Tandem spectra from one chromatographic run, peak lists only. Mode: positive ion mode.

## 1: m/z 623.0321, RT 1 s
Mid [4-15%]	269.9404 / 287.9468 / 289.9398 / 290.9290 / 329.9595 / 331.9572 / 333.9496 / 351.9581 / 352.9383 / 353.9600 / 457.9804 / 478.9906 / 541.0090
High [15-50%]	393.9700 / 413.9760 / 415.9735 / 455.9864 / 475.9978 / 477.9888 / 558.0171
Top [50-100%]	540.0046 / 623.0320

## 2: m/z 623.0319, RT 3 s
Mid [4-15%]	204.9763 / 287.9467 / 289.9413 / 290.9286 / 292.9256 / 329.9604 / 331.9530 / 333.9534 / 351.9642 / 373.9624 / 413.9798 / 415.9683 / 457.9820 / 541.0071 / 559.0170
High [15-50%]	393.9698 / 455.9903 / 475.9927 / 477.9868 / 558.0168
Top [50-100%]	540.0057 / 623.0320

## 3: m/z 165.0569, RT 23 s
Low [0-4%]	119.0535 / 119.0701 / 124.0453 / 124.0925 / 131.0582 / 146.9652
Mid [4-15%]	95.0544 / 102.0521 / 104.0625
High [15-50%]	121.0863
Top [50-100%]	103.0572 / 120.0830

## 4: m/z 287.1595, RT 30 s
Mid [4-15%]	95.0633 / 97.0357 / 109.0788 / 110.0847 / 126.0620 / 140.0856 / 144.1008 / 153.0439 / 156.0881 / 189.0026 / 195.0257 / 197.0602 / 209.1344 / 239.1105 / 245.0953 / 269.1240 / 269.1457
High [15-50%]	125.0721 / 137.0704 / 142.0837 / 155.0847
Top [50-100%]	287.1575

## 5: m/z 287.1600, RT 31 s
Mid [4-15%]	96.0747 / 109.0791 / 111.0586 / 126.0228 / 138.0724 / 139.9907 / 167.0782 / 173.0940 / 181.0915 / 195.1222 / 209.1267 / 239.1440 / 245.1093 / 251.1349 / 252.0558 / 269.1474 / 270.1370
High [15-50%]	95.0646 / 125.0750 / 137.0766 / 155.0831
Top [50-100%]	287.1608

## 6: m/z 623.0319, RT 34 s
Mid [4-15%]	204.9760 / 248.9759 / 269.9319 / 289.9427 / 311.9446 / 331.9541 / 333.9459 / 351.9591 / 352.9447 / 395.9659 / 413.9753 / 415.9747 / 457.9830 / 478.9803
High [15-50%]	393.9669 / 455.9844 / 475.9935 / 477.9877 / 541.0112 / 558.0172
Top [50-100%]	540.0053 / 623.0306

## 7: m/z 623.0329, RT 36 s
Mid [4-15%]	269.9379 / 289.9452 / 329.9573 / 333.9402 / 351.9604 / 373.9672 / 391.9662 / 395.9682 / 411.9835 / 413.9716 / 457.9776 / 478.9855 / 541.0049
High [15-50%]	331.9524 / 393.9693 / 415.9702 / 455.9891 / 475.9935 / 477.9913 / 558.0170
Top [50-100%]	540.0055 / 623.0333

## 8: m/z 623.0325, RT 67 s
Mid [4-15%]	269.9371 / 287.9432 / 289.9413 / 331.9511 / 333.9460 / 351.9593 / 352.9475 / 353.9506 / 373.9668 / 391.9713 / 413.9768 / 457.9772 / 541.0100 / 559.0084
High [15-50%]	393.9741 / 415.9733 / 455.9901 / 475.9944 / 477.9891 / 558.0192
Top [50-100%]	540.0060 / 623.0326

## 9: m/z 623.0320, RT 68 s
Mid [4-15%]	125.9946 / 269.9400 / 287.9508 / 289.9449 / 329.9565 / 331.9539 / 333.9521 / 351.9611 / 353.9603 / 373.9655 / 415.9696 / 457.9795 / 478.9705 / 541.0072
High [15-50%]	393.9704 / 413.9771 / 455.9851 / 475.9934 / 477.9890 / 558.0164
Top [50-100%]	540.0055 / 623.0328

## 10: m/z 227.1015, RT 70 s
Mid [4-15%]	114.0574 / 115.0061 / 159.0856 / 165.1080 / 166.1179 / 166.9793 / 168.9790 / 185.1004 / 187.0560 / 190.9555
High [15-50%]	167.0477
Top [50-100%]	185.0562

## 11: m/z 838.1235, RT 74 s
Low [0-4%]	302.8452 / 552.2183 / 602.4013 / 623.9896
Mid [4-15%]	130.0739 / 144.0858 / 621.8666 / 622.9773 / 623.0338
High [15-50%]	217.1000
Top [50-100%]	622.0332

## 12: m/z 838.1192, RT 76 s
Low [0-4%]	145.0817 / 598.8827 / 750.0112
Mid [4-15%]	166.0719 / 173.1076 / 270.0005 / 447.4514 / 457.9729 / 540.0129 / 621.9178 / 622.9022 / 624.0415
High [15-50%]	144.0830 / 217.1009 / 623.0379
Top [50-100%]	622.0298

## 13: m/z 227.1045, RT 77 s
Mid [4-15%]	97.9975 / 116.0777 / 121.0375 / 122.9227 / 134.0934 / 146.9946 / 149.0148 / 168.0306 / 183.0552 / 185.1251 / 186.0580 / 186.0847
High [15-50%]	167.0471
Top [50-100%]	185.0581

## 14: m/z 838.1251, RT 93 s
Low [0-4%]	145.0802 / 171.0962 / 217.0620 / 218.1011 / 239.0856 / 539.9966 / 621.7977 / 624.0121 / 697.0136
Mid [4-15%]	621.8600 / 623.0026 / 623.0397
High [15-50%]	144.0834 / 217.0983
Top [50-100%]	622.0327

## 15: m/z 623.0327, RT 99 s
Mid [4-15%]	248.9812 / 269.9344 / 287.9442 / 289.9447 / 291.9429 / 329.9601 / 351.9606 / 353.9555 / 415.9712 / 457.9862 / 478.9855 / 559.0205
High [15-50%]	331.9547 / 393.9732 / 413.9777 / 455.9872 / 475.9934 / 477.9898 / 541.0081 / 558.0191
Top [50-100%]	540.0065 / 623.0336

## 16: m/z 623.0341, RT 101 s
Mid [4-15%]	248.9787 / 269.9394 / 289.9457 / 329.9569 / 331.9587 / 349.9657 / 351.9626 / 353.9590 / 395.9745 / 415.9744 / 416.9796 / 457.9882 / 478.9832 / 541.0092
High [15-50%]	393.9705 / 413.9763 / 455.9861 / 475.9886 / 477.9874 / 558.0153
Top [50-100%]	540.0067 / 623.0328

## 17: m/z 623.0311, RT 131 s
Mid [4-15%]	125.9943 / 204.9719 / 248.9814 / 289.9409 / 290.9298 / 311.9499 / 331.9569 / 351.9604 / 353.9515 / 373.9664 / 415.9691 / 457.9829 / 478.9835 / 541.0024
High [15-50%]	393.9712 / 413.9796 / 455.9871 / 475.9904 / 477.9882 / 558.0131
Top [50-100%]	540.0061 / 623.0330

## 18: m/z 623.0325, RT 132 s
Mid [4-15%]	125.9923 / 287.9493 / 289.9450 / 291.9366 / 333.9496 / 351.9627 / 353.9555 / 373.9648 / 395.9707 / 415.9713 / 457.9796 / 478.9822 / 541.0092
High [15-50%]	331.9577 / 393.9705 / 413.9751 / 455.9874 / 475.9968 / 477.9893 / 558.0185
Top [50-100%]	540.0064 / 623.0317

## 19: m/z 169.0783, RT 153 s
Low [0-4%]	115.0287 / 116.0621 / 128.0499 / 130.0396 / 140.0523 / 141.0547 / 143.0740 / 146.0625
Mid [4-15%]	142.0652
High [15-50%]	115.0588
Top [50-100%]	169.0781

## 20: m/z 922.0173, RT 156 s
Mid [4-15%]	175.0399 / 226.0200 / 301.1242 / 303.0725 / 588.0030 / 685.0175
High [15-50%]	302.0673
Top [50-100%]	301.0751

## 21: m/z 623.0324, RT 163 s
Mid [4-15%]	269.9410 / 287.9449 / 289.9457 / 290.9274 / 333.9500 / 351.9606 / 353.9500 / 395.9774 / 415.9706 / 416.9576 / 457.9805 / 478.9957 / 541.0111
High [15-50%]	331.9531 / 393.9696 / 413.9795 / 455.9874 / 475.9956 / 477.9879 / 558.0178
Top [50-100%]	540.0056 / 623.0316

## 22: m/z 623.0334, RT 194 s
Mid [4-15%]	125.9957 / 204.9732 / 287.9479 / 289.9380 / 290.9298 / 311.9484 / 351.9604 / 353.9538 / 395.9724 / 413.9785 / 415.9756 / 457.9853 / 541.0095 / 559.0110
High [15-50%]	331.9535 / 393.9713 / 455.9887 / 475.9946 / 477.9855 / 558.0123
Top [50-100%]	540.0051 / 623.0295

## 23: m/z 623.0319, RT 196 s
Mid [4-15%]	247.9341 / 269.9370 / 287.9467 / 289.9459 / 290.9323 / 331.9568 / 351.9585 / 353.9552 / 391.9728 / 415.9740 / 416.9590 / 457.9781 / 478.9850 / 541.0122
High [15-50%]	393.9696 / 413.9764 / 455.9875 / 475.9901 / 477.9917 / 558.0173
Top [50-100%]	540.0034 / 623.0327

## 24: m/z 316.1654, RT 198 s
Mid [4-15%]	107.0551 / 108.0543 / 122.0668 / 127.0821 / 131.0503 / 150.0661 / 166.0638 / 185.1082 / 212.0948 / 213.1044 / 225.0509 / 226.0782 / 240.0896 / 272.0814 / 283.1024
High [15-50%]	103.0599 / 126.0687 / 241.1011 / 255.1141 / 256.1069
Top [50-100%]	121.0680 / 149.0626

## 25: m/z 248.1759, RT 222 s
Mid [4-15%]	102.0305 / 103.0428 / 106.0735 / 109.0654 / 119.0861 / 160.1062 / 171.0708 / 172.0975 / 176.0336 / 186.0423 / 188.0727 / 189.1242 / 243.0264
High [15-50%]	105.0735 / 133.0702
Top [50-100%]	159.0953 / 188.1199

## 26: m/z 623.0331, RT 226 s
Low [0-4%]	292.9228
Mid [4-15%]	287.9547 / 289.9453 / 329.9608 / 331.9518 / 333.9499 / 351.9589 / 353.9545 / 415.9719 / 416.9650 / 457.9852 / 476.9944 / 478.9826 / 541.0052
High [15-50%]	393.9673 / 413.9764 / 455.9881 / 475.9940 / 477.9916 / 558.0145
Top [50-100%]	540.0043 / 623.0331

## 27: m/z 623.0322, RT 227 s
Mid [4-15%]	125.9945 / 269.9412 / 287.9508 / 289.9442 / 291.9362 / 329.9587 / 353.9548 / 373.9639 / 395.9681 / 457.9903 / 541.0138
High [15-50%]	331.9536 / 351.9590 / 393.9684 / 413.9788 / 415.9744 / 455.9874 / 475.9940 / 477.9909 / 558.0153
Top [50-100%]	540.0072 / 623.0312

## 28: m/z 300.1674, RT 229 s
Mid [4-15%]	96.0246 / 98.0988 / 106.0772 / 108.0501 / 114.9460 / 115.0662 / 121.0706 / 138.0675 / 140.0936 / 178.0204 / 193.0864 / 196.1130 / 228.0816 / 258.1268 / 268.1214
High [15-50%]	127.0746 / 134.0714 / 241.1156
Top [50-100%]	105.0729 / 126.0702 / 133.0672 / 240.1117

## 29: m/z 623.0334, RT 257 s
Mid [4-15%]	125.9939 / 287.9485 / 289.9454 / 291.9404 / 331.9524 / 351.9578 / 353.9578 / 373.9584 / 395.9687 / 413.9703 / 457.9757 / 478.9872 / 541.0102 / 559.0228
High [15-50%]	393.9688 / 415.9726 / 455.9887 / 475.9946 / 477.9889 / 558.0164
Top [50-100%]	540.0052 / 623.0331

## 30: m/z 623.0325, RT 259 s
Mid [4-15%]	247.9352 / 287.9469 / 289.9451 / 290.9333 / 329.9492 / 331.9528 / 333.9484 / 351.9597 / 353.9576 / 395.9645 / 413.9772 / 457.9847 / 478.9861 / 541.0057
High [15-50%]	393.9682 / 415.9716 / 455.9852 / 475.9953 / 477.9925 / 558.0184
Top [50-100%]	540.0038 / 623.0337

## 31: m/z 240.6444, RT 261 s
Mid [4-15%]	107.0894 / 135.1162 / 160.1219 / 164.0812 / 213.1666 / 215.1786
High [15-50%]	105.0390 / 105.0726 / 108.0145 / 119.0893 / 121.1049 / 129.0735 / 131.0879 / 133.1052 / 145.1062 / 147.1188 / 159.1202 / 185.1298 / 199.1461 / 201.1624
Top [50-100%]	126.0263 / 161.1351

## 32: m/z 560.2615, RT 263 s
Low [0-4%]	95.0881 / 126.0270 / 227.1877 / 334.0257 / 348.9871 / 385.1528 / 393.1253 / 462.2718 / 540.2418 / 558.2038 / 558.2479
Mid [4-15%]	169.9879 / 337.2544 / 338.2533 / 396.1871 / 484.2478 / 504.3215 / 505.3163 / 524.2343 / 554.2335 / 557.2316
Top [50-100%]	560.2617

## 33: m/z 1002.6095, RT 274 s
Low [0-4%]	339.2675 / 500.3029
Mid [4-15%]	466.2821 / 482.2911 / 483.2947
High [15-50%]	465.2845
Top [50-100%]	464.2812

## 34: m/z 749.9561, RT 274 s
Low [0-4%]	201.1646 / 467.2828 / 483.2936 / 500.3029
Mid [4-15%]	339.2670 / 466.2812 / 482.2932
High [15-50%]	465.2854
Top [50-100%]	464.2809

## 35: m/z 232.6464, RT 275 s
Mid [4-15%]	105.0693 / 107.0889 / 108.0148 / 119.0888 / 121.1054 / 128.0225 / 131.0874 / 133.1051 / 143.0869 / 145.1035 / 147.1174 / 149.1362 / 157.1046 / 161.1337 / 171.1191 / 185.1372 / 187.1486 / 201.1667 / 225.1635
High [15-50%]	159.1196 / 173.1343
Top [50-100%]	126.0248

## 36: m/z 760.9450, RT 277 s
Low [0-4%]	148.0061 / 488.2719
Mid [4-15%]	339.2670 / 466.2853 / 482.2928 / 483.2992 / 487.2686 / 505.2800 / 524.2850
High [15-50%]	465.2843 / 486.2635 / 504.2747 / 523.2889
Top [50-100%]	464.2823 / 522.2866

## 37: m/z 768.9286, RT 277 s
Low [0-4%]	201.1702 / 208.0656 / 215.1856 / 464.1681 / 465.2074 / 467.2771 / 483.2943 / 486.2686 / 503.2322 / 504.2343 / 523.2899
Mid [4-15%]	339.2637 / 466.2812 / 482.2917 / 502.2287 / 504.2746 / 522.2749
High [15-50%]	465.2837
Top [50-100%]	464.2819

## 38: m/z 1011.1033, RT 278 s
Low [0-4%]	484.2976 / 486.2580 / 501.3083 / 505.2788 / 1001.6063
Mid [4-15%]	466.2856 / 483.2919 / 504.2737 / 524.2826 / 999.6065 / 1000.5898
High [15-50%]	465.2858 / 482.2917 / 500.3058 / 523.2881
Top [50-100%]	464.2829 / 522.2854

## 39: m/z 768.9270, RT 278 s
Low [0-4%]	126.0277 / 175.1532 / 189.1671 / 201.1606 / 208.0669 / 215.1796 / 302.1424 / 467.2862 / 503.2331 / 504.2295 / 504.2703 / 520.2362 / 523.2852
Mid [4-15%]	339.2672 / 464.1812 / 466.2827 / 482.2924 / 486.2564 / 502.2311 / 522.2921
High [15-50%]	465.2834
Top [50-100%]	464.2811

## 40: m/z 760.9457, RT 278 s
Low [0-4%]	201.1689 / 208.0694 / 506.2816
Mid [4-15%]	339.2672 / 466.2823 / 482.2960 / 483.2949 / 487.2682 / 505.2830 / 524.2872
High [15-50%]	465.2869 / 486.2635 / 504.2744 / 523.2877
Top [50-100%]	464.2815 / 522.2856

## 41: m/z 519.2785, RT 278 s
Mid [4-15%]	126.0227 / 147.1200 / 161.1362 / 163.1508 / 175.1484 / 208.0654 / 215.1806 / 288.1292 / 302.1437 / 321.2545 / 340.2725 / 382.2059 / 466.2800
High [15-50%]	148.0068 / 201.1654 / 339.2671 / 465.2826 / 502.2269 / 503.2349 / 504.2729
Top [50-100%]	464.2800 / 486.2655

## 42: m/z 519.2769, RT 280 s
Mid [4-15%]	126.0246 / 135.1208 / 161.1372 / 175.1487 / 189.1666 / 208.0649 / 215.1814 / 243.2142 / 288.1283 / 302.1422 / 321.2577 / 466.2890 / 487.2494
High [15-50%]	201.1648 / 339.2692 / 465.2849 / 503.2318 / 504.2692
Top [50-100%]	148.0064 / 464.2813 / 486.2651 / 502.2273

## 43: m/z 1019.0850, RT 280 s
Low [0-4%]	339.2658 / 464.1484 / 484.2892 / 501.3035 / 544.2671 / 983.4992 / 999.6065 / 1000.6165 / 1003.5389
Mid [4-15%]	466.2786 / 483.2908 / 500.3034 / 504.2716 / 523.2891 / 524.2786 / 965.5000 / 966.5049 / 1001.5446
High [15-50%]	465.2857 / 482.2964 / 522.2867
Top [50-100%]	464.2838

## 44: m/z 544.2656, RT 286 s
Low [0-4%]	148.0018 / 152.9450 / 197.1105 / 211.0777 / 226.1069 / 339.0825 / 518.1769 / 518.2089 / 526.0901
Mid [4-15%]	520.2327 / 526.2559 / 542.2205
Top [50-100%]	544.2649

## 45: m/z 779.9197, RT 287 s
Mid [4-15%]	306.1616 / 339.2853 / 340.2664 / 403.1574 / 465.2104 / 466.2925 / 486.2717 / 502.2190 / 502.2892 / 505.2871 / 523.2908 / 524.2843 / 538.2491 / 544.1768 / 545.2706 / 546.2736
High [15-50%]	465.2809 / 482.2946 / 504.2807 / 522.2807 / 544.2756
Top [50-100%]	464.2817

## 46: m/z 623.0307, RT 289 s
Mid [4-15%]	204.9740 / 287.9542 / 289.9445 / 329.9594 / 351.9622 / 353.9556 / 373.9684 / 395.9683 / 457.9855 / 478.9904 / 541.0032 / 559.0230
High [15-50%]	331.9548 / 393.9679 / 413.9781 / 415.9701 / 455.9854 / 475.9950 / 477.9877 / 558.0149
Top [50-100%]	540.0031 / 623.0316

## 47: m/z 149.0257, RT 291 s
Low [0-4%]	109.0311 / 111.0465
Mid [4-15%]	122.0340
Top [50-100%]	121.0315 / 149.0260

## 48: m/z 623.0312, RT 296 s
Mid [4-15%]	125.9963 / 287.9482 / 289.9450 / 291.9399 / 351.9618 / 353.9602 / 373.9666 / 395.9686 / 414.9649 / 415.9681 / 457.9805 / 478.9886 / 541.0067
High [15-50%]	331.9558 / 393.9686 / 413.9743 / 455.9850 / 475.9908 / 558.0189
Top [50-100%]	477.9910 / 540.0058 / 623.0327

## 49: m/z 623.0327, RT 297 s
Mid [4-15%]	289.9400 / 290.9265 / 291.9379 / 333.9490 / 351.9585 / 352.9435 / 353.9573 / 373.9651 / 395.9667 / 457.9702 / 478.9756 / 541.0134
High [15-50%]	331.9555 / 393.9732 / 413.9803 / 415.9741 / 455.9932 / 475.9928 / 558.0191
Top [50-100%]	477.9874 / 540.0084 / 623.0344

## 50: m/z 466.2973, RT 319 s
Mid [4-15%]	121.1056 / 133.1054 / 159.1189 / 191.1418 / 201.1663 / 217.1950 / 302.1394 / 324.2702
High [15-50%]	135.1209 / 147.1199 / 149.1364 / 177.1321 / 184.0759 / 189.1611 / 203.1822 / 208.0665 / 213.1638 / 227.1833 / 323.2722 / 466.2992
Top [50-100%]	126.0243 / 341.2802

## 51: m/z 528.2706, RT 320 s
Low [0-4%]	95.0859 / 133.1066 / 147.1173 / 213.0794 / 261.0681 / 266.9625
Mid [4-15%]	184.0734 / 466.3006 / 526.2598
Top [50-100%]	528.2731

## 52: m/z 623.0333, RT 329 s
Mid [4-15%]	269.9423 / 287.9500 / 289.9473 / 290.9258 / 329.9570 / 331.9586 / 333.9517 / 351.9632 / 353.9522 / 373.9685 / 411.9800 / 413.9703 / 415.9669 / 457.9770 / 541.0150
High [15-50%]	393.9712 / 455.9905 / 475.9918 / 477.9873 / 558.0172
Top [50-100%]	540.0033 / 623.0310

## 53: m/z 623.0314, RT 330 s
Mid [4-15%]	125.9940 / 274.9316 / 287.9460 / 289.9435 / 290.9271 / 329.9623 / 331.9515 / 352.9509 / 353.9513 / 373.9562 / 413.9745 / 478.9861 / 541.0112
High [15-50%]	351.9630 / 393.9737 / 415.9703 / 455.9870 / 475.9935 / 477.9902 / 558.0109
Top [50-100%]	540.0051 / 623.0303

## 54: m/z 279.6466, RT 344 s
Mid [4-15%]	95.0865 / 112.9967 / 125.0020 / 131.0043 / 136.9362 / 147.0346 / 167.0274 / 180.9421 / 185.0564 / 210.9727 / 233.1318 / 241.1063 / 244.0188 / 246.9865 / 258.0462
High [15-50%]	104.1123 / 149.0137 / 190.9654 / 216.9790 / 228.9810 / 240.1039
Top [50-100%]	184.0736

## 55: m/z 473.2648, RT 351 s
Low [0-4%]	184.0706 / 239.2377 / 270.9247 / 326.9516 / 434.2143 / 450.2014 / 468.1982
Mid [4-15%]	120.9688 / 145.9995 / 164.0087 / 195.0047 / 228.9785 / 308.9482 / 314.2771 / 353.2640 / 364.9746 / 415.2177 / 434.2528 / 449.1822 / 467.2020
High [15-50%]	313.2768
Top [50-100%]	433.2329

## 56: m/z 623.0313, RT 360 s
Mid [4-15%]	125.9961 / 269.9377 / 289.9376 / 290.9206 / 291.9333 / 331.9522 / 333.9521 / 351.9611 / 353.9464 / 415.9724 / 457.9776 / 478.9845 / 539.9015 / 541.0083
High [15-50%]	393.9753 / 413.9773 / 455.9864 / 475.9935 / 477.9867 / 558.0180
Top [50-100%]	540.0084 / 623.0300

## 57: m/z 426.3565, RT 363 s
Mid [4-15%]	95.0969 / 107.0824 / 109.1050 / 125.0924 / 129.0860 / 135.1160 / 150.1310 / 184.0808 / 191.1918 / 195.1795 / 233.0441 / 247.2390 / 247.9831 / 265.2549 / 277.0641 / 283.1895 / 298.1970 / 312.2226 / 325.2328 / 367.2698
High [15-50%]	144.1053
Top [50-100%]	426.3509

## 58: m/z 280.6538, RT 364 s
Mid [4-15%]	107.0882 / 112.9942 / 125.0016 / 149.0128 / 191.0936 / 198.9427 / 198.9761 / 210.9689 / 224.1077 / 230.9921 / 240.0559 / 240.1048 / 246.9879 / 254.9953 / 258.0414 / 267.0285 / 276.0427
High [15-50%]	104.1097 / 190.9645 / 216.9795 / 228.9790
Top [50-100%]	184.0750

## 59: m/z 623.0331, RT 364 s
Mid [4-15%]	125.9926 / 287.9435 / 289.9452 / 290.9274 / 311.9453 / 351.9586 / 352.9337 / 457.9814 / 478.9725 / 559.0166 / 583.2565
High [15-50%]	331.9516 / 393.9698 / 413.9732 / 415.9678 / 455.9855 / 475.9938 / 477.9901 / 541.0038 / 558.0190
Top [50-100%]	540.0063 / 623.0332

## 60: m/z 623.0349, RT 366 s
Mid [4-15%]	125.9932 / 184.0759 / 245.9398 / 269.9399 / 287.9476 / 289.9444 / 331.9496 / 333.9519 / 351.9585 / 353.9531 / 413.9668 / 415.9666 / 416.9617 / 478.9944 / 541.0114
High [15-50%]	393.9694 / 455.9867 / 475.9938 / 477.9905 / 558.0181
Top [50-100%]	540.0054 / 623.0318

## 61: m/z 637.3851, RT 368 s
Low [0-4%]	172.9953 / 210.9623 / 219.0526 / 295.0659 / 365.1326 / 371.1073 / 486.1115
Mid [4-15%]	158.9516 / 184.0642 / 199.1093 / 218.1224 / 249.0644 / 298.0952 / 342.3075 / 473.2004 / 619.3677 / 620.3726
High [15-50%]	279.0674 / 341.3012 / 637.3788
Top [50-100%]	217.1172 / 297.0869

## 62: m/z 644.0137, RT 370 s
Low [0-4%]	153.0775 / 276.0588 / 295.0943 / 341.2290 / 343.2970 / 365.1270 / 543.3215 / 608.3654
Mid [4-15%]	122.0625 / 140.0742 / 152.0724 / 170.0793 / 206.1037 / 294.0733 / 342.2311 / 542.3187 / 561.3359
High [15-50%]	188.0931 / 220.0378 / 342.3041 / 560.3368
Top [50-100%]	341.3042

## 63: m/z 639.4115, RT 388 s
Low [0-4%]	97.1078 / 104.1077 / 138.0594 / 264.2752 / 296.0187 / 299.6789 / 457.3364 / 503.2808 / 537.2489
Mid [4-15%]	184.0767
Top [50-100%]	639.4127

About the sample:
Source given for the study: animalia
MS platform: maXis
Preparation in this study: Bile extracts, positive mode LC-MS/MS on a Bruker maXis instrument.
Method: positive mode LC-MS/MS, maXis
Material: bile
Data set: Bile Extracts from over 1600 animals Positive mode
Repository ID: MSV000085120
